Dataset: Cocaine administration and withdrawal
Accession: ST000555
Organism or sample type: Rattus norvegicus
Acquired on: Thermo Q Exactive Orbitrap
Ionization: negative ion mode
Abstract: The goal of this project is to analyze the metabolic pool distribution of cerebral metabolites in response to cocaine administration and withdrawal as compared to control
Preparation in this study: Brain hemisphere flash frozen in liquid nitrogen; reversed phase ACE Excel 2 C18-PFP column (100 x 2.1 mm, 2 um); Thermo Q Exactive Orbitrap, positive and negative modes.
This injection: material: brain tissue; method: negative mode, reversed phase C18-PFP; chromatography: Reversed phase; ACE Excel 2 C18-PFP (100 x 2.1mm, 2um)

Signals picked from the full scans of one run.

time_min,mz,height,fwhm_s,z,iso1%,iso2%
5.27,681.4,1.1e4,2,-,-,-
5.27,510.9,1.0e4,5,-,-,-
5.27,97.0,1.0e4,3,-,-,-
5.27,730.3,9.9e3,1,-,-,-
5.27,810.9,8.2e3,2,-,-,-
5.27,829.9,7.1e3,2,-,-,-
5.27,525.9,4.1e4,2,-,-,-
5.27,383.0,3.9e4,2,-,-,-
5.27,372.9,3.7e4,3,-,-,-
5.27,886.2,3.6e4,3,-,-,-
5.27,847.5,3.3e4,3,-,-,-
5.27,682.4,3.1e4,2,1,56,-
5.27,309.2,2.5e4,5,-,-,-
5.27,952.3,2.2e4,3,1,51,-
5.27,724.7,2.1e4,5,-,-,-
5.27,851.0,1.2e4,2,-,-,-
5.27,411.4,1.1e4,5,-,-,-
5.27,774.3,1.0e4,4,-,-,-
5.27,521.2,9.8e3,5,-,-,-
5.27,691.3,9.0e3,2,-,-,-
5.27,936.2,8.6e3,3,-,-,-
5.27,717.3,8.1e3,5,-,-,-
5.27,866.4,6.9e3,3,-,-,-
5.27,152.2,5.2e3,4,-,-,-
5.28,543.3,4.1e4,1,-,-,-
5.28,889.2,4.0e4,4,-,-,-
5.28,831.8,2.9e4,3,-,-,-
5.28,475.4,2.0e4,1,-,-,-
5.28,639.2,2.0e4,2,-,-,-
5.28,537.0,1.9e4,2,-,-,-
5.28,468.3,1.9e4,2,-,-,-
5.28,221.2,1.9e4,3,-,-,-
5.28,959.3,1.8e4,2,-,-,-
5.28,469.3,1.4e4,4,-,-,-
5.28,973.0,1.4e4,4,-,-,-
5.28,608.4,1.4e4,4,-,-,-
5.28,716.9,1.3e4,4,-,-,-
5.28,308.2,1.2e4,2,-,-,-
5.28,853.8,9.1e3,2,-,-,-
5.28,834.5,3.6e4,4,-,-,-
